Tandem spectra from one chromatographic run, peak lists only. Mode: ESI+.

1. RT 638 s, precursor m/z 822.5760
top [> 50 %]: 803.2250	802.8901	803.5605
high [15–50 %]: 803.8960	820.5557	226.9534
mid [4–15 %]: 821.0652	820.2404	158.9641	820.5060	803.0129	819.7000	785.5215	819.9003	802.7946	820.8853	820.1165	786.5132	819.5668	200.9503	685.4246	818.8884	799.1165	215.1461	505.3488	803.1346	811.9400	87.0427

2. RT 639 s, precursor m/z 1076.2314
top [> 50 %]: 1076.2313
high [15–50 %]: 226.9511	430.9126	362.9252
mid [4–15 %]: 702.8613	770.8470	1047.7284	158.9659	1047.2292	906.8160	1073.6860	838.8406	1046.6930	456.8392	90.9754	1074.6926	1073.7507	469.7677
low [≤ 4 %]: 929.5236	369.8812	453.8094	464.5137	477.1388	298.9751	556.8529	772.8645	1048.2360	200.1241

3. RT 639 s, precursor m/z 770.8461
top [> 50 %]: 226.9517
high [15–50 %]: 158.9646	430.9201	362.9301	498.8993
mid [4–15 %]: 566.8916	634.8800	768.2696	431.9141	635.8762	228.9547	769.1960	706.6386	745.1817	680.4536	90.9799	737.4686
low [≤ 4 %]: 430.9630	661.4446	753.5107	749.3154	184.8872	294.9440	726.1475	767.4930	768.7792	694.8403	724.7668

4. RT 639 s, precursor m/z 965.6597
top [> 50 %]: 965.6520	226.9516
high [15–50 %]: 158.9615	961.1483	430.9213	961.7032	931.1176	421.9011	963.1898	930.6376	200.9568	362.9190	938.6412
mid [4–15 %]: 320.8820	352.8875	931.6294	227.9550	921.6159	566.8903	900.2992	963.7001	289.1229	455.2192	844.1934	309.1322	804.2264	949.2435	504.8018

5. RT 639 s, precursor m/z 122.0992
top [> 50 %]: 122.0974
mid [4–15 %]: 79.0552

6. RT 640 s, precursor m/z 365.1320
top [> 50 %]: 365.1359
high [15–50 %]: 226.9514	90.9776
mid [4–15 %]: 158.9641
low [≤ 4 %]: 363.2488	228.9552	296.9935	129.9873	243.0990	161.0115	298.9854	230.9742	227.9536	127.0678	163.0680	282.0863	305.1326	254.9899	163.0021	97.0654	344.9350	281.1380	159.0570	159.9702	297.9903	314.2479

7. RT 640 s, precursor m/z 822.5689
top [> 50 %]: 822.5698	803.2244	802.8882
high [15–50 %]: 803.5616	226.9518	803.8912	158.9640
mid [4–15 %]: 821.0530	819.8920	786.0129	819.7603	804.2362	786.4854	820.5665	820.9152	362.9271	820.2334	430.9069	785.5136	785.0189	780.5272	90.9770	742.6691	819.5457	621.0646	762.6745	765.5296	798.5529

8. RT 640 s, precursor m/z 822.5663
top [> 50 %]: 822.5703	803.2228
high [15–50 %]: 802.8912	803.5591	226.9530	803.8832
mid [4–15 %]: 821.0538	158.9647	820.9299	820.5645	819.8868	685.4401	362.9247	804.2341	467.3101	806.8956	430.9019	818.7618	804.5468	818.8880	798.2062
low [≤ 4 %]: 785.5120	810.8725	803.3221	797.5164	820.8553	803.8090	806.5505

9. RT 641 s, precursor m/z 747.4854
top [> 50 %]: 725.1426	724.8232	725.4773	226.9510	725.8229
high [15–50 %]: 744.4949	745.1783	747.4749	135.0024	709.3890	744.8488	158.9630	745.4989	726.4982	430.9044	745.6428	362.9284	710.3902
mid [4–15 %]: 726.1766	745.5720	200.9520	745.2387	743.5555	744.4404	744.2827	317.2220	529.3943	726.0789

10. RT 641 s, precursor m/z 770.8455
top [> 50 %]: 226.9504
high [15–50 %]: 430.9148	498.8986	566.8848	362.9265
mid [4–15 %]: 158.9627	768.2830	634.8737	294.9366	725.4872	768.1896	707.6281	227.9621	738.5146	230.9827	706.6215	724.8314	265.9734	733.5110	767.5113	342.2746
low [≤ 4 %]: 702.8599	430.8494	724.7683	192.9378	481.2664	734.4939	704.4879

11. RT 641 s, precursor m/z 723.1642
top [> 50 %]: 685.4338
high [15–50 %]: 226.9515	721.5058	686.4397
mid [4–15 %]: 243.9458	720.4518	719.4989	447.9059	720.4937	709.8152	706.4678	720.9667	87.0457	313.2045	709.4795	343.2109	365.1381	81.0307	515.8863	710.1400	294.9733	709.4393	720.7027	198.0750	701.0665

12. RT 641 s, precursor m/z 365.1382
top [> 50 %]: 365.1368
high [15–50 %]: 226.9521
mid [4–15 %]: 158.9647	90.9766
low [≤ 4 %]: 363.2476	227.9563	228.9568	363.1642	159.9668	228.9291

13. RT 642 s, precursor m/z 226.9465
top [> 50 %]: 90.9771
high [15–50 %]: 158.9655
low [≤ 4 %]: 159.9694	161.9808	144.1083	195.0863	184.2051	211.1253	117.9746	91.9807	185.2084

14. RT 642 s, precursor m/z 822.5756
top [> 50 %]: 822.5665
high [15–50 %]: 803.2247	802.8942	226.9488	803.5652
mid [4–15 %]: 803.8925	158.9653	820.5852	821.0698	819.5731	430.9189	804.2417	820.3848	786.0204	740.3087	287.1995	362.9190	811.8477	785.5287	420.8592	337.1151	282.9849	786.5580	756.9688	819.6833	612.9167	798.1898	820.2382

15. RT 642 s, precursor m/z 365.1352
top [> 50 %]: 365.1371
high [15–50 %]: 226.9527	90.9770
mid [4–15 %]: 158.9656
low [≤ 4 %]: 243.0969	363.2471	227.9489	363.2142	298.9830	160.0970	190.8482	92.9790	163.0743	161.0217	363.1263	226.8947

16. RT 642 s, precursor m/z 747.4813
top [> 50 %]: 725.4846	725.8228	226.9542
high [15–50 %]: 726.1658	725.1514	747.4890	724.8201	744.1746	744.8402	744.4916	745.5191	158.9656	132.9906	745.1928	90.9766	200.9477	362.9311	726.4919
mid [4–15 %]: 472.9160	744.6548	540.8890	673.8909	430.9177	709.9986	151.1350	271.9955	231.1074	546.9911

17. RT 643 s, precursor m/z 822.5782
top [> 50 %]: 822.5704
high [15–50 %]: 803.5616	802.8899	803.2197	820.5511
mid [4–15 %]: 820.9167	821.0566	430.9146	804.2311	803.8928	226.9498	299.1521	820.2643	804.6981	798.0623	498.8800	243.9438	820.1530	158.9696	814.3700	447.9008	561.3704	792.7850	819.5830	812.3533	362.9204
low [≤ 4 %]: 685.4362	364.7124

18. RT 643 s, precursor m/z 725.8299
top [> 50 %]: 725.8280	685.4337
mid [4–15 %]: 686.4478	226.9521	706.4926	706.1448	724.2606	709.7364	724.1818	706.8155	687.4508	707.1617	723.1633	704.4554
low [≤ 4 %]: 724.0016	710.2421	710.1507	723.4451	723.6969	200.1206	710.4755	723.8458	723.7354	359.2076

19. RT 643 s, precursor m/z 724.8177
top [> 50 %]: 724.8187	685.4344
high [15–50 %]: 686.4417
mid [4–15 %]: 721.5220	216.9206	706.4775	709.4919	226.9509	723.1637	706.1625	687.4397
low [≤ 4 %]: 709.7477	255.1550	87.0447	184.8893	709.8155	420.8870	496.2761

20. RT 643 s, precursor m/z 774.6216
top [> 50 %]: 226.9527	706.6343
high [15–50 %]: 158.9663	707.6493	362.9282	566.9009	498.9002	430.9153
mid [4–15 %]: 772.0115	200.9552	90.9771	162.9998	294.9346	227.9439	726.5077	770.8506	729.2062	728.6196	771.2134	709.6439	771.5122	500.9119	499.8950	772.5273	748.5018	711.8185	725.4948	295.8972

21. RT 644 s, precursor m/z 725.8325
top [> 50 %]: 725.8322
high [15–50 %]: 685.4357
mid [4–15 %]: 686.4423	226.9515	706.4942	687.4529	710.0004	723.8449
low [≤ 4 %]: 87.0471	706.1410	723.5033	709.4720	709.8054	724.2769	420.8914	706.8386	723.9794	723.1599	724.0668	723.9286	722.7056	709.7277	723.6083	724.2270	722.4994	723.3215	720.3939

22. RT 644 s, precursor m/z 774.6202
top [> 50 %]: 226.9514	706.6313
high [15–50 %]: 430.9139	707.6506	158.9632	498.8995	362.9255
mid [4–15 %]: 708.6393	294.9358	90.9753	227.9565	566.8924	773.0275	364.9317	634.8851	707.5386	150.1269	726.1703	315.0982	379.9181	499.8941	431.9224	567.8871	567.9315	725.1655	669.2421	263.2359	686.4153

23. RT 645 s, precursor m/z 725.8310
top [> 50 %]: 725.8329
high [15–50 %]: 685.4348	686.4440
mid [4–15 %]: 706.4880	706.1531	723.4930
low [≤ 4 %]: 687.4399	723.1614	724.1784	707.1458	709.4993	226.9496	705.4771	722.5267	723.8220	710.0244	175.1355	710.4894	686.9960	337.1010	621.4252

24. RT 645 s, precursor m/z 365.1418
top [> 50 %]: 365.1367
high [15–50 %]: 90.9774	226.9517
mid [4–15 %]: 158.9657
low [≤ 4 %]: 243.0990	363.2414	228.9593	161.0221	188.0929	330.0697	143.9573	227.9346	323.9888	209.0813	243.0656	206.7943	230.9909	135.0050	335.1708	180.1169	227.9587	298.9587

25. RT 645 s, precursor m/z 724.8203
top [> 50 %]: 724.8190	685.4371
high [15–50 %]: 686.4420
mid [4–15 %]: 226.9519	721.5005	706.1451	687.4383	709.4977	203.1325	706.4863	685.3560	658.5371	709.7700	709.9955
low [≤ 4 %]: 515.3127	87.0404	710.1602	721.5491	721.4600	723.1653	693.2955	723.0518	590.2531

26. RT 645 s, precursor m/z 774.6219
top [> 50 %]: 226.9517	706.6346
high [15–50 %]: 707.6281	158.9646	362.9248	498.9086
mid [4–15 %]: 708.6225	430.9116	566.8846	634.8730	772.7909	90.9759	772.0054	299.9778	227.9547	741.5634	726.2166	298.9729	772.0430	769.1952	771.6212	502.9207	567.8852	749.0952	329.2476	574.4178	771.5109	251.9549

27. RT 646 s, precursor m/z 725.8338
top [> 50 %]: 725.8333
high [15–50 %]: 685.4423
mid [4–15 %]: 686.4420
low [≤ 4 %]: 723.8267	724.1646	723.5022	723.1669	709.4857	430.9180	687.4143	723.9935	409.2681	226.9510	709.7420	718.1639	706.1398	706.4708	719.8766	719.4283	692.3083	676.8716	724.2623

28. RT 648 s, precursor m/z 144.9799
top [> 50 %]: 121.9663
high [15–50 %]: 144.9823
mid [4–15 %]: 131.9616
low [≤ 4 %]: 123.9658	122.9707

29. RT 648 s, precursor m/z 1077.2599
top [> 50 %]: 1077.2477	1075.7284	226.9534
high [15–50 %]: 362.9271	430.9151
mid [4–15 %]: 1016.5632	906.8326	90.9770	1073.7737	1074.0813	265.9612	1073.2456	1074.7769	615.5957	861.2408	337.1195	342.2042	625.0804	875.9542	1075.2046	87.0468	158.9626	706.6434	945.8115	311.0836	894.1320	922.7702	942.6821

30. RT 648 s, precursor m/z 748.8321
top [> 50 %]: 725.4946	725.8323	726.1655	725.1481
high [15–50 %]: 724.8110	726.5004	158.9628	226.9545	726.8262	746.6157	745.4959	710.3798
mid [4–15 %]: 294.9392	709.3951	379.9193	745.5806	711.3877	746.1500	745.1879	746.5845	685.4502	323.0006	230.9895	744.5006	256.9628	677.6788	474.9373	227.9534

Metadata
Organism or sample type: Homo sapiens
Acquired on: maXis
Material: feces
Project: Danone fermentation study
Accession: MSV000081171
